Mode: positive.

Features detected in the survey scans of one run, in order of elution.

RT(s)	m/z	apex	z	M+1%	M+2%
614	261.231	2.7e1	-	-	-
614	368.646	1.0e1	-	-	-
614	367.157	5.4e1	2	38	-
614	415.218	3.8e1	-	-	-
614	368.152	2.8e1	-	-	-
614	733.311	1.6e1	-	-	-
615	115.971	1.9e1	-	-	-
615	253.224	9.1e0	-	-	-
616	366.161	2.9e1	-	-	-
616	390.335	1.9e1	-	-	-
616	185.991	1.7e1	-	-	-
617	130.974	2.4e1	-	-	-
617	477.284	3.8e1	-	-	-
617	135.124	1.2e1	-	-	-
617	101.075	1.1e1	-	-	-
618	346.305	3.5e1	-	-	-
619	335.264	5.4e1	-	-	-
619	139.994	2.4e1	-	-	-
619	128.957	4.0e1	-	-	-
619	142.994	1.2e1	-	-	-
620	191.189	1.1e1	-	-	-
621	492.277	2.3e1	-	-	-
621	117.962	1.1e1	-	-	-
621	158.005	9.5e0	-	-	-
622	184.997	1.4e1	-	-	-
622	295.234	8.1e0	-	-	-
622	112.523	1.6e1	-	-	-
623	412.202	1.4e1	-	-	-
624	213.155	8.1e0	-	-	-
624	130.972	2.9e1	-	-	-
625	201.022	1.8e1	-	-	-
625	102.094	1.4e1	-	-	-
625	460.269	1.1e1	-	-	-
626	277.231	1.1e1	-	-	-
626	569.250	1.0e1	-	-	-
626	1032.546	1.4e1	-	-	-
627	595.298	3.0e1	-	-	-
627	366.154	2.9e1	-	-	-
627	728.293	1.1e1	-	-	-
628	677.380	2.9e1	-	-	-
628	355.277	1.4e1	-	-	-
628	140.999	9.0e0	-	-	-
628	571.254	1.3e1	-	-	-
628	101.073	1.0e1	-	-	-
629	701.379	2.4e1	-	-	-
629	145.962	9.0e0	-	-	-
629	293.223	3.1e1	-	-	-
629	705.347	2.7e1	-	-	-
629	706.841	1.1e1	-	-	-
629	286.137	1.0e1	-	-	-
630	368.157	2.6e1	2	50	-
630	336.275	2.3e1	-	-	-
630	1370.761	8.1e0	-	-	-
631	113.970	5.0e1	-	-	-
631	705.338	2.3e1	-	-	-
631	695.417	4.4e1	-	-	-
631	182.989	2.5e1	-	-	-
631	734.322	8.1e0	-	-	-
632	571.266	1.3e1	-	-	-
632	477.294	5.6e1	1	29	-
632	293.231	1.3e1	-	-	-
632	285.133	9.1e0	-	-	-
633	143.966	2.1e1	-	-	-
633	468.323	1.9e1	-	-	-
633	102.097	1.3e1	-	-	-
635	110.023	4.0e1	-	-	-
635	731.307	2.9e1	-	-	-
635	155.006	2.7e1	-	-	-
635	128.959	2.7e1	-	-	-
635	261.229	2.5e1	-	-	-
636	158.969	4.6e1	-	-	-
636	492.277	2.9e1	1	52	-
636	354.282	3.5e1	-	-	-
636	130.973	1.9e1	-	-	-
636	101.075	1.3e1	-	-	-
637	113.968	4.6e1	-	-	-
637	102.095	2.0e1	-	-	-
638	617.268	2.2e1	-	-	-
639	595.289	1.4e1	-	-	-
639	412.215	1.1e1	-	-	-
639	694.410	5.1e1	-	-	-
639	115.974	2.5e1	-	-	-
639	577.282	9.1e0	-	-	-
640	335.268	3.8e1	-	-	-
640	100.015	9.1e0	-	-	-
641	201.015	2.1e1	-	-	-
641	492.284	3.2e1	-	-	-
642	112.959	8.1e0	-	-	-
643	145.952	1.1e1	-	-	-
644	101.073	1.3e1	-	-	-
645	699.367	5.0e1	1	36	-
645	158.966	5.1e1	-	-	-
645	731.292	2.5e1	-	-	-
645	595.301	2.1e1	-	-	-
646	261.238	1.8e1	-	-	-
646	335.267	4.1e1	-	-	-
646	659.369	1.7e1	-	-	-
647	185.989	1.3e1	-	-	-
647	275.211	1.1e1	-	-	-
648	113.969	5.3e1	-	-	-
